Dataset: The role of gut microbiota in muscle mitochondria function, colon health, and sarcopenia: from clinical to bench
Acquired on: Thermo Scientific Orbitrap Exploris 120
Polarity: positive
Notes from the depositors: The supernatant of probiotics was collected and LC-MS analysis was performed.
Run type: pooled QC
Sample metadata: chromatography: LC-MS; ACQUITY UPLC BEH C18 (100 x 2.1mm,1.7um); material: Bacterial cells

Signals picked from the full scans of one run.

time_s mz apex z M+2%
48 184.1 2.0e7 1 -
48 616.1 1.9e7 - -
48 894.1 1.3e7 - -
48 879.6 8.1e6 - -
48 857.6 7.5e6 1 -
48 246.1 7.2e6 - -
48 616.4 1.0e7 - -
50 652.4 1.4e8 1 8
50 893.1 5.1e7 - -
50 368.7 1.2e7 - -
50 764.5 8.7e6 1 12
50 81.8 7.5e6 - -
50 736.4 1.8e8 1 9
50 377.2 4.7e7 1 -
50 199.1 4.6e7 1 -
50 915.1 4.5e7 1 -
50 914.6 4.5e7 1 9
50 937.1 2.7e7 - -
50 615.7 1.8e7 - -
50 377.7 1.8e7 - -
52 357.2 2.0e7 1 -
52 630.7 1.8e7 - -
52 631.1 1.1e7 - -
52 348.7 7.5e6 1 -
53 696.4 9.0e7 1 8
53 630.4 1.9e7 1 -
53 958.6 8.0e6 - -
54 399.2 1.0e8 1 -
54 167.1 1.9e7 - -
54 259.1 1.7e7 1 -
54 390.7 1.2e7 1 -
54 226.1 7.5e6 - -
54 780.5 8.8e7 1 -
54 276.1 5.5e7 1 -
54 399.7 3.9e7 - -
55 195.1 3.9e7 1 -
55 212.1 3.9e7 1 -
55 936.6 2.4e7 1 10
55 959.1 1.5e7 1 -
56 245.1 1.0e8 1 4
56 181.1 2.1e7 1 6
56 645.4 1.6e7 1 -
56 645.1 1.4e7 - -
56 958.6 1.4e7 - -
56 740.5 4.3e7 1 -
56 185.1 2.9e7 1 -
56 645.8 8.1e6 - -
58 379.2 4.9e7 1 -
58 421.8 4.3e7 1 -
58 379.7 1.8e7 - -
58 370.7 9.5e6 - -
58 421.3 1.1e8 1 -
58 959.6 9.6e6 - -
58 412.7 8.7e6 - -
59 824.5 4.0e7 1 -
60 111.0 1.3e8 1 -
60 83.0 3.4e7 - -
60 257.1 1.1e7 - -
61 235.1 2.1e9 1 1
62 235.1 1.9e9 1 1
63 251.1 2.6e8 1 -
63 74.1 8.3e6 - -
64 443.3 1.1e8 1 -
64 401.3 5.4e7 1 -
64 443.8 5.1e7 - -
64 285.1 3.8e7 1 -
64 401.8 1.9e7 - -
64 784.5 1.7e7 1 13
65 868.5 1.9e7 1 -
67 74.1 1.1e7 - -
67 170.1 9.9e6 - -
68 212.1 4.7e7 1 -
69 195.1 7.4e6 1 7
70 423.3 4.1e7 1 -
70 423.8 1.8e7 - -
70 660.4 1.0e7 - -
71 465.3 7.8e7 1 -
71 465.8 3.8e7 - -
71 659.8 1.6e7 1 -
71 165.1 9.5e6 - -
71 215.1 9.1e6 1 -
71 184.1 8.7e6 - -
72 245.1 1.7e7 1 -
74 445.3 2.4e7 1 -
74 487.8 1.9e7 1 -
74 660.1 1.6e7 1 -
74 674.8 1.4e7 - -
74 674.4 1.2e7 1 -
74 445.8 9.3e6 - -
74 675.1 8.9e6 - -
74 736.4 7.8e6 - -
74 199.1 7.5e6 - -
74 237.1 4.5e7 1 2
76 487.3 3.9e7 1 -
77 136.1 9.7e7 1 -
78 269.1 1.4e7 1 -
80 278.1 1.1e7 - -
82 219.1 8.1e6 1 -
82 104.1 7.9e6 - -
83 122.1 1.1e7 1 -
83 105.1 9.4e6 1 -
86 114.1 3.7e8 1 -
86 227.1 6.4e7 1 -
86 250.1 1.2e7 - -
86 509.3 2.1e7 1 -
86 509.8 1.0e7 - -
86 467.3 1.0e7 1 -
88 137.0 5.9e7 1 -
88 159.0 9.9e6 1 -
88 981.1 9.3e6 1 10
89 268.1 8.2e8 1 1
89 404.1 1.5e7 1 -
89 980.6 9.2e6 - -
92 531.3 1.4e7 1 -
95 229.1 9.0e6 - -
97 201.1 8.6e6 1 -
100 235.1 2.1e8 - -
100 279.2 3.2e7 1 -
100 553.3 1.3e7 1 -
100 689.1 8.7e6 1 -
100 689.5 8.3e6 - -
101 465.3 8.3e6 1 -
101 257.1 1.3e7 1 -
101 704.1 1.1e7 - -
101 703.8 1.0e7 1 -
103 235.1 8.9e8 1 1
103 166.1 9.3e6 1 -
103 74.1 7.5e6 - -
104 344.3 1.8e7 1 -
104 275.2 1.5e7 - -
104 297.2 9.4e6 1 -
105 245.2 8.4e7 - -
105 718.8 1.1e7 1 -
105 718.5 1.0e7 1 5
105 575.3 8.9e6 1 -
105 487.3 1.0e7 1 -
106 292.1 2.3e7 1 -
106 209.1 2.2e7 1 -
106 102.1 1.0e7 1 -
107 245.2 1.9e8 1 1
108 265.2 9.7e7 1 -
108 261.1 1.9e7 1 -
108 733.5 7.6e6 - -
109 263.1 1.0e8 1 -
110 112.1 1.1e7 - -
111 301.1 4.7e7 1 1
111 318.2 2.3e7 1 -
112 115.1 1.6e8 1 -
112 70.1 8.3e6 1 -
113 251.1 4.6e7 1 -
113 330.2 1.3e7 1 -
115 314.2 9.8e6 1 -
115 200.1 7.6e6 - -
115 231.2 1.9e7 - -
115 329.1 1.8e7 - -
117 209.1 6.8e7 1 -
118 209.1 1.4e8 1 -
119 231.2 4.5e8 1 1
120 376.2 1.2e7 - -
120 496.3 7.5e6 - -
121 304.2 1.3e7 1 -
123 249.1 3.1e7 1 -
123 518.3 1.6e7 1 -
124 540.3 2.7e7 1 -
124 540.8 1.4e7 - -
127 129.1 1.5e7 1 -
127 562.3 3.7e7 1 4
127 562.8 2.2e7 1 4
128 295.2 1.7e7 1 -
128 308.2 1.5e7 1 -
128 419.2 1.1e7 1 -
128 137.0 1.1e7 - -
128 302.2 9.8e6 1 -
130 584.4 7.0e7 1 -
130 584.9 3.8e7 - -
130 427.3 2.0e7 1 -
131 606.4 9.9e7 1 -
131 606.9 5.8e7 - -
131 558.3 3.6e7 1 -
131 505.3 9.9e6 1 7
131 267.1 7.8e6 1 -
132 217.2 7.5e7 1 -
132 121.1 4.8e7 1 -
132 138.1 2.3e7 1 -
133 195.1 1.5e7 1 -
133 548.3 8.5e6 1 14
135 628.4 1.1e8 1 -
135 628.9 6.5e7 1 -
135 411.3 4.0e7 1 -
135 215.1 1.6e7 1 -
137 491.3 2.7e7 1 5
137 332.2 2.7e7 1 -
137 473.3 2.4e7 1 -
137 288.2 1.2e7 1 -
137 672.4 1.7e8 1 2
137 650.4 1.4e8 1 2
137 672.9 1.1e8 1 -
137 650.9 9.2e7 1 2
137 152.1 1.4e7 1 -
137 695.9 1.4e7 - -
137 342.2 1.3e7 1 -
137 281.1 1.1e7 1 -
137 243.1 9.6e6 1 -
137 552.4 8.5e6 1 -
137 74.7 7.6e6 - -
139 267.1 8.8e6 1 -
139 694.4 1.4e8 1 2
139 694.9 1.0e8 - -
140 716.4 1.4e8 1 3
140 716.9 9.9e7 1 2
140 889.5 3.2e7 1 17
141 911.5 1.9e7 1 18
143 203.1 5.9e7 1 1
143 237.1 1.1e7 1 -
143 223.1 9.8e6 1 -
143 636.3 7.6e6 1 -
144 513.3 7.2e6 - -
145 263.1 5.6e7 1 -
145 233.1 4.1e7 1 2
145 288.2 1.6e7 1 -
145 528.0 1.4e7 - -
145 513.0 1.1e7 1 -
145 487.2 9.1e6 1 -
145 760.5 1.0e8 1 -
145 738.4 9.6e7 1 -
145 782.5 9.6e7 1 -
145 761.0 8.0e7 1 4
145 783.0 7.5e7 1 -
145 738.9 7.3e7 1 3
145 804.5 7.0e7 1 -
145 805.0 5.6e7 1 -
145 527.7 1.8e7 1 -
145 528.3 7.5e6 - -
147 542.3 2.5e7 1 -
147 557.3 2.1e7 1 -
147 542.7 2.0e7 - -
147 557.7 1.1e7 - -
147 557.0 2.8e7 - -
147 212.1 2.1e7 1 -
147 543.0 1.1e7 - -
149 293.2 1.4e7 1 -
149 461.2 9.0e6 1 -
150 229.2 2.8e7 1 -
151 328.2 3.7e7 1 2
151 225.1 3.0e7 1 -
151 601.0 1.5e7 1 -
151 712.5 9.3e6 1 -
151 253.1 8.0e6 1 -
152 385.2 1.1e8 1 3
152 826.5 4.1e7 1 -
152 827.0 3.2e7 1 -
152 769.5 2.6e7 1 11
152 571.7 2.3e7 1 -
152 586.4 2.0e7 1 -
152 572.0 1.9e7 - -
152 601.4 1.4e7 - -
152 615.7 1.3e7 1 -
152 407.2 1.1e7 1 -
152 616.0 1.0e7 - -
152 572.4 9.6e6 - -
152 630.4 8.4e6 1 -
152 439.3 8.4e6 - -
152 630.7 8.4e6 - -
152 601.7 8.0e6 - -
153 233.1 3.5e7 1 -
153 848.5 3.0e7 1 -
153 849.0 2.4e7 1 -
153 870.5 2.0e7 1 -
153 586.7 1.5e7 - -
153 302.1 1.1e7 1 -
153 587.0 8.8e6 - -
153 914.5 7.9e6 1 -
153 627.3 3.3e7 1 8
153 871.0 1.7e7 1 -
153 893.0 1.0e7 1 -
154 892.5 1.3e7 1 -
155 166.1 6.5e7 - -
156 253.1 9.7e6 1 -
156 399.3 7.7e6 1 -
157 255.2 4.3e7 1 -
157 289.2 3.1e7 1 -
157 251.1 1.2e7 - -
157 166.1 6.7e8 1 -
157 120.1 1.5e8 1 -
158 74.1 8.9e6 - -
159 188.1 1.8e8 - -
159 132.1 6.0e7 - -
159 130.1 5.1e7 1 -
159 70.1 9.0e6 - -
159 112.1 7.8e6 1 -
159 205.1 2.1e8 1 -
159 203.1 5.0e7 1 -
159 700.4 1.2e7 1 10
160 188.1 3.0e8 1 2
160 284.1 2.4e7 1 4
160 152.1 7.6e6 - -
161 132.1 5.4e8 1 -
161 86.1 2.0e8 1 -
161 219.1 6.2e7 1 -
161 496.3 4.1e7 1 3
161 215.1 1.7e7 - -
161 518.3 1.1e7 1 -
161 294.1 1.5e7 1 -
161 223.1 1.4e7 - -
162 562.3 1.9e7 1 7
162 689.4 1.7e7 1 10
163 104.1 1.4e8 1 -
163 229.2 6.5e7 1 -
163 252.1 8.0e6 1 -
164 221.2 6.7e7 1 -
164 330.1 9.2e6 1 -
165 118.1 3.2e8 1 -
165 236.2 1.9e7 - -
165 257.1 7.6e6 1 -
167 132.1 3.5e8 1 -
167 86.1 1.5e8 1 -
167 247.2 2.9e7 1 -
167 246.2 8.3e6 - -
167 397.2 1.1e7 1 -
168 530.3 8.2e7 1 5
168 552.3 8.4e6 - -
170 279.1 1.1e7 - -
170 652.4 1.7e8 1 8
170 242.2 1.9e7 1 3
170 266.1 8.1e6 1 -
171 150.1 1.2e8 1 4
171 674.4 4.4e7 1 7
171 189.1 4.0e7 1 -
172 805.4 1.3e7 1 15
173 241.2 1.0e7 - -
173 138.1 1.4e7 1 -
175 1100.6 2.3e7 1 22
175 576.3 1.5e7 1 7
175 175.1 1.3e7 1 -
176 215.1 1.0e8 1 -
176 260.2 9.5e7 1 2
176 212.1 2.0e7 1 -
176 470.3 1.7e7 1 -
176 282.1 7.3e6 - -
177 246.1 4.9e7 1 -
178 256.2 2.7e7 1 -
178 286.2 7.2e6 - -
178 376.2 1.1e7 - -
180 366.2 2.7e8 1 2
180 269.2 1.8e8 1 1
180 706.3 1.1e7 1 10
180 316.2 1.0e7 1 -
180 276.2 1.0e7 1 22
180 119.1 1.0e7 - -
181 72.1 8.2e7 1 -
182 254.2 3.6e8 1 -
182 182.1 6.6e7 1 -
182 165.1 1.6e7 - -
184 254.2 1.8e8 1 -
186 332.9 5.4e7 1 30
186 234.9 4.1e7 1 21
186 626.8 1.9e7 1 -
186 528.8 1.9e7 1 -
186 430.9 1.1e7 1 -
186 628.8 9.9e6 1 21
186 530.8 8.7e6 1 20
186 136.9 4.4e7 1 13
186 192.0 3.2e7 1 13
186 116.1 1.7e7 1 -
186 387.9 9.2e6 1 30
186 681.9 7.3e6 1 -
188 176.9 1.3e7 - -
189 196.0 1.3e7 1 -
189 158.1 1.2e7 1 -
191 254.2 4.7e7 1 2
191 508.2 2.4e7 1 5
191 466.2 9.0e6 1 13
191 428.2 7.5e6 1 -
192 674.3 4.3e7 1 8
192 712.3 3.2e7 1 14
192 1124.6 1.0e7 1 24
192 303.2 7.9e6 - -
192 294.2 7.6e6 1 -
192 254.2 1.0e8 1 1
192 751.4 1.3e7 1 9
192 161.1 8.2e6 - -
195 444.2 1.4e7 1 -
195 555.2 1.4e7 1 6
195 482.2 1.2e7 1 10
196 758.4 1.0e8 1 12
196 796.4 8.5e7 1 17
196 1025.6 1.1e7 1 19
196 346.1 8.9e6 1 5
196 226.2 4.8e7 1 -
196 491.2 1.9e7 1 6
197 217.1 2.4e7 1 -
197 85.1 1.5e7 - -
198 397.2 1.8e7 1 -
199 258.1 1.2e7 1 5
200 267.1 1.2e7 1 -
200 280.1 7.8e6 1 -
200 187.1 4.5e7 1 4
201 288.2 3.6e7 1 -
202 730.4 5.1e7 1 11
202 588.3 1.7e7 1 7
